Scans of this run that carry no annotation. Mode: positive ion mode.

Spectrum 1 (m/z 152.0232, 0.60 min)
strong (>30%): 76.076 58.065 59.073
weak (<5%): 77.078

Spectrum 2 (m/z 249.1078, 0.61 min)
strong (>30%): 138.056
medium (5-30%): 136.049 94.065 92.050 144.102 139.058

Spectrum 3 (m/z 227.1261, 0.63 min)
strong (>30%): 114.067 70.065
medium (5-30%): 142.087 132.066
weak (<5%): 115.070 86.071 96.081 58.065 71.068 96.045 157.072 68.050 112.051 185.068 60.081 84.044 86.060 55.018 130.051 181.072 169.036

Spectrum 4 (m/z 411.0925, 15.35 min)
strong (>30%): 411.093

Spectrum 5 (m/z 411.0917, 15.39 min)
strong (>30%): 411.093

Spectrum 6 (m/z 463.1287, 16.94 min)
strong (>30%): 223.064 225.043 299.061 281.051 207.033 73.047 297.083
medium (5-30%): 355.070 300.063 149.046 371.101 224.065 91.058 167.056 282.052 226.044 301.058 265.020 298.082 227.040 283.048 208.033 357.065 356.070 285.009 283.029 267.000 372.103

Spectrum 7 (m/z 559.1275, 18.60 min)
strong (>30%): 559.130
weak (<5%): 373.100

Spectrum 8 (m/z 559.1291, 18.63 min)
strong (>30%): 559.133
weak (<5%): 73.047 374.099 373.100 223.065 224.065 372.104 225.061 357.070 207.033 358.067 91.058 301.062

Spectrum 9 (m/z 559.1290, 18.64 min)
strong (>30%): 559.132
weak (<5%): 73.047 373.100 374.099 223.065 225.063 357.074 224.065 75.043 283.047 372.101 226.062 301.057 209.029 282.053 358.066 91.058 300.062

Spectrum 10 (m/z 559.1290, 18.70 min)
strong (>30%): 559.132
weak (<5%): 73.047 223.065 373.101 374.103 357.068 225.062 224.065 372.100 268.999 283.048

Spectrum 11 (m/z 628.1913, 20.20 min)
strong (>30%): 371.101 355.070 223.064 73.047 372.101
medium (5-30%): 445.120 285.009 299.062 373.099 281.050 356.070 91.057 266.999 446.122 359.028 297.083 357.068 225.044 224.064 167.056 341.017 225.062 207.032 374.099 300.064 429.093 447.118 149.045

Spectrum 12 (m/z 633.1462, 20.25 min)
strong (>30%): 633.151
weak (<5%): 73.047 373.099 223.064 357.068 374.100 372.103 225.061 358.067 371.102 356.072 224.065 448.120 447.119 91.058 283.050 355.073 287.009 282.052 75.043 268.998 299.079 375.101 225.043 343.017 281.051 74.047 266.998

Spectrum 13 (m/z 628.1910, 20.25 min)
strong (>30%): 371.101 73.047 223.064 355.070 372.101 445.120
medium (5-30%): 299.062 285.009 281.051 356.071 373.099 266.999 224.065 446.122 91.057 357.067 297.082 359.028 225.043 149.045 207.033 341.018 447.118 167.056 225.061
weak (<5%): 282.051 300.062 286.010

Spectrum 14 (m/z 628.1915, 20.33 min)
strong (>30%): 371.101 355.070 73.047 223.064
medium (5-30%): 372.102 445.120 299.060 285.008 91.057 356.070 373.100 281.050 267.000 297.081 225.044 359.029 446.121 357.068 224.067 429.090 447.117 149.045 207.032 167.055 341.019
weak (<5%): 298.083 300.062 360.028

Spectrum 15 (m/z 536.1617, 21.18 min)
strong (>30%): 503.108 281.051 299.062 73.047 149.046 519.140 147.066 536.166 504.108 167.056
medium (5-30%): 505.107 300.062 415.037 520.140 282.052 344.976 91.058 221.085 521.135 326.966 359.029 301.060 283.049 150.047 341.017 223.063 416.035 239.096

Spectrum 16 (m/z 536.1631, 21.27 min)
strong (>30%): 281.051 299.062 503.108 73.047 149.046 147.066 519.140 504.109 167.056
medium (5-30%): 536.166 505.107 415.037 282.051 520.140 300.062 91.058 344.977 521.138 326.965 359.029 221.085 301.061 283.048 223.065 239.095 341.019 150.046 225.043

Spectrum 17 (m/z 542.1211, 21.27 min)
strong (>30%): 542.122 507.103
medium (5-30%): 301.060 73.047 506.112 302.060 283.050 523.133 149.047 284.049 522.139 300.064 75.043 540.160 508.107 282.053 151.044 147.068 299.061

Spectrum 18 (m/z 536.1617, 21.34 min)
strong (>30%): 281.051 299.061 149.045 73.047 503.108 147.066 519.139 504.108 536.165
medium (5-30%): 167.056 505.107 300.062 415.037 282.052 520.139 344.976 521.136 91.057 301.060 326.965 221.085 283.048 150.046 223.063 416.037 359.027 225.043 239.095

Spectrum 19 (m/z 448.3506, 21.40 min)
strong (>30%): 149.024
medium (5-30%): 167.035 85.101 57.070 71.086 150.027
weak (<5%): 107.968

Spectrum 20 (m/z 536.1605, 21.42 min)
strong (>30%): 281.051 299.061 73.047 503.107 149.046 147.066 519.139 504.108 536.165 167.056
medium (5-30%): 505.106 300.062 282.051 415.037 520.139 91.058 326.965 521.136 221.085 344.977 283.047 301.059 359.029 223.065 225.044 416.038 150.047 239.095

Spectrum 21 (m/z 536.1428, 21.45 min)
strong (>30%): 299.062 281.051 503.108 73.047 149.045 147.066 519.138 504.108
medium (5-30%): 167.056 300.061 415.037 505.107 282.052 91.057 344.976 520.140 301.059 283.049 326.965 521.139 221.085 359.029 239.095 341.017 223.064 225.043 74.047 416.040

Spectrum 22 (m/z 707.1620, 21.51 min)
strong (>30%): 707.168
weak (<5%): 373.100 357.069

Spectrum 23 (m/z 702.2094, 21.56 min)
strong (>30%): 355.069 371.101 223.064 445.120 73.047 429.088 281.051
medium (5-30%): 372.102 356.070 359.028 446.121 299.061 341.017 357.067 285.009 149.046 266.998 297.082 447.119 373.099 702.212 167.056 430.090 224.065 225.043 360.028 91.057 431.089

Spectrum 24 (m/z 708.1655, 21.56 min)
strong (>30%): 708.168
weak (<5%): 373.099 357.067 73.047 358.068 225.062 374.100 448.119 223.063 447.119 375.096 372.102 224.064 356.071 371.100 355.070 149.045 432.089 343.015 449.116 167.055 446.119 431.086 359.065 281.050 287.007 706.220 283.050

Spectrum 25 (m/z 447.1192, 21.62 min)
strong (>30%): 149.024
medium (5-30%): 167.035 73.047 71.086 150.028 57.070
weak (<5%): 85.101 359.025

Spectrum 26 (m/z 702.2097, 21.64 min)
strong (>30%): 371.100 355.069 445.119 223.064 73.047 372.102
medium (5-30%): 359.027 429.088 299.060 446.120 356.069 297.082 341.016 373.097 281.051 357.068 285.010 702.211 447.117 167.055 149.046 266.998 430.088 431.089 224.064 360.028 91.057 225.043

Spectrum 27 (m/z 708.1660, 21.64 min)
strong (>30%): 708.169
weak (<5%): 357.069 73.047 373.100

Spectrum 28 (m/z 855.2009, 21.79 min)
strong (>30%): 855.205
medium (5-30%): 357.068 852.246 355.071 356.071 853.246 373.100
weak (<5%): 447.119 371.102 372.100 223.064 431.087 358.069 359.030 297.082 445.121 430.092 446.118 374.099 818.215 429.089 299.062 432.093 817.215 341.015 361.028 73.047 360.029

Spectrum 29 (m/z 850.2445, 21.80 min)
strong (>30%): 355.069 371.101 356.070 445.121
medium (5-30%): 223.064 429.091 850.252 372.103 357.068 359.028 299.061 281.051 73.047 297.083 446.122 373.100 341.018 430.090 447.118 431.086 817.216 519.140 342.019 815.219 360.027 816.216 266.998 167.057

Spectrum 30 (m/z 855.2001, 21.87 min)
strong (>30%): 855.203
medium (5-30%): 355.070 357.067 852.247 371.102 853.245 373.101 356.070
weak (<5%): 223.064 372.102 447.119 358.069 73.046 431.086 445.121 430.089 429.089 446.123 374.098 281.050 343.015 225.061 432.089 359.029 817.213 341.017 297.082 818.209

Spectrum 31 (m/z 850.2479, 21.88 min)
strong (>30%): 355.070 371.101 445.121 850.248 356.070
medium (5-30%): 429.089 223.064 372.102 357.067 359.028 299.062 73.047 281.051 341.017 373.098 297.082 446.121 430.090 815.211 149.045 447.118 431.089 503.109 415.035 147.066 167.057 285.010 816.212

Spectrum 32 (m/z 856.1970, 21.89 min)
strong (>30%): 856.206
medium (5-30%): 853.251 357.068
weak (<5%): 373.101 355.069 854.242 356.070 372.104 371.101 818.213 447.119 73.046 223.064 374.101 358.067 430.092 149.046 431.087 819.212 343.017 429.091 432.085 224.064 446.122 282.053 359.065

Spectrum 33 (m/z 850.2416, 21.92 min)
strong (>30%): 355.070 371.101
medium (5-30%): 850.251 429.088 356.071 445.120 223.064 372.102 281.051 359.028 357.067 299.062 73.047 341.017 297.082 446.121 373.100 815.211 430.089 267.000 447.118 149.045 431.088 816.210 519.141 285.010 503.108 300.061

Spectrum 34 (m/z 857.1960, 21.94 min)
strong (>30%): 855.205 857.203
weak (<5%): 357.066 854.245 373.099 355.070 358.069 356.069 73.047 359.064 447.115

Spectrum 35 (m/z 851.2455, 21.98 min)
strong (>30%): 355.070 371.101 445.119 356.070
medium (5-30%): 429.089 851.247 223.064 372.102 357.067 281.051 299.061 359.028 341.018 73.047 373.099 446.120 297.083 430.089 447.118 149.045 266.999 815.214 817.210 431.089 503.107 519.139 360.027 816.213

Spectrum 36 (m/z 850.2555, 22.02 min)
strong (>30%): 355.070 371.102 356.071 445.121
medium (5-30%): 223.064 850.251 429.089 372.102 357.068 299.062 281.051 359.028 297.082 446.121 73.046 430.090 373.099 285.008 341.017 815.215 360.029 447.119 431.089 503.104 300.064 149.046 817.213 415.037

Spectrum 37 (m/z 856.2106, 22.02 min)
strong (>30%): 856.204
medium (5-30%): 357.067 356.072 853.239
weak (<5%): 355.071 373.100 372.103 358.069 447.122 446.124 371.101 854.237 223.064 431.091

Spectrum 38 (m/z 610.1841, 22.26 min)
strong (>30%): 355.070 610.185 73.047 299.063
medium (5-30%): 281.051 356.071 223.064 297.083 285.010 239.095 221.084 149.045 91.058 266.999 357.067 225.043 373.079 147.066 300.063 167.056 282.051 371.102 418.996 207.033 400.985 74.048 298.085 577.132

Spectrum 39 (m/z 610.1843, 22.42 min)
strong (>30%): 610.183 355.070 73.047
medium (5-30%): 356.071 221.085 149.046 281.051 239.095 285.010 299.061 91.057 357.068 147.066 266.999 400.985 167.057 577.128 418.996 222.085 578.127 300.063 373.081
weak (<5%): 415.038 282.051 267.999 74.047 287.009 344.976

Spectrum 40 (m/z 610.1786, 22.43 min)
strong (>30%): 610.185 73.047 355.070
medium (5-30%): 221.085 356.070 149.046 285.010 91.057 299.061 281.051 239.095 266.999 147.066 357.068 167.056 418.997 400.985 577.129 222.085 415.035 268.001 578.129 300.063
weak (<5%): 326.966 373.080 419.996 286.010 74.048

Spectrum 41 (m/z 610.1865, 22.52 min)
strong (>30%): 610.183 355.071 73.047 356.071
medium (5-30%): 149.046 285.009 299.062 221.084 91.058 239.095 281.051 266.999 147.066 357.068 418.996 167.055 400.986 577.127 415.037 286.010 373.081 268.000 240.097 222.084 300.061
weak (<5%): 282.050 326.968 371.101

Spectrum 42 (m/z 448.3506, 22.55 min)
strong (>30%): 149.024
medium (5-30%): 167.034 57.070 71.086 85.101 150.027
weak (<5%): 90.976 141.165

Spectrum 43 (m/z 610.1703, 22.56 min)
strong (>30%): 355.070 73.047
medium (5-30%): 299.062 149.045 239.095 356.071 285.010 221.085 91.058 281.050 266.999 357.068 147.067 167.056 400.985 418.997 577.127 286.010 373.079 415.038 240.095 300.063 420.995 401.987
weak (<5%): 419.998 282.051 489.057 578.130

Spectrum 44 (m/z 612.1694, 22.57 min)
strong (>30%): 73.047 355.070 610.185 356.070
medium (5-30%): 299.062 221.085 149.046 285.010 239.096 91.058 357.068 267.001 281.050 167.056 147.066 577.126 418.996 300.062 400.984 415.035 222.087 579.124 578.124 358.068 282.051 401.985 419.996 286.010

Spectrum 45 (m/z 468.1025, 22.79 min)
strong (>30%): 467.103 468.103

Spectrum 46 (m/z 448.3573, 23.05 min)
strong (>30%): 149.024
medium (5-30%): 85.102 167.035 71.086 150.028 57.070
weak (<5%): 141.164 90.976

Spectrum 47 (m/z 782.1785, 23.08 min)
strong (>30%): 782.187
weak (<5%): 373.098 356.071 355.073 357.068

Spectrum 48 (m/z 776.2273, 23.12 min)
strong (>30%): 355.070 371.101 445.121 223.064 776.231 356.071 73.047
medium (5-30%): 372.102 429.089 299.062 281.051 359.028 341.018 446.121 357.068 503.108 297.082 373.100 519.139 741.195 430.090 447.118 149.045 266.999 504.107 285.008 224.066 360.030

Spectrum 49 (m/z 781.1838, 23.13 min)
strong (>30%): 781.186
medium (5-30%): 357.069 355.071
weak (<5%): 373.100 356.070 371.101 223.065 73.047 779.232 372.103 778.233 447.121 358.069 431.088 281.050 225.063 374.102 149.046 446.122 445.120 343.016 299.063 224.065 91.058 341.018 167.057 297.082 283.049

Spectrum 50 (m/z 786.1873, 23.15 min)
strong (>30%): 784.186 783.185
medium (5-30%): 786.183

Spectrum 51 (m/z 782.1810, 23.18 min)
strong (>30%): 782.186
weak (<5%): 357.068 780.228 373.098 358.070 355.071 356.070 223.064 779.230 372.104 374.100 371.101 73.046 283.051 447.120 448.118 225.062 281.050 432.087 431.088 745.191 224.066 506.109 299.062 300.062 282.050 449.116 341.016

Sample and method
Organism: Homo sapiens
Acquired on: impact II
Material: urine
Method: reversed-phase, positive mode
Dose: Low concentration
Data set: MetaboLights MTBLS1572 - GNPS Comparison of Full-Scan, Data-Dependent, and Data-Independent Acquisition Modes in Liquid Chromatography-Mass Spectrometry Based Untargeted Metabolomics.
Accession: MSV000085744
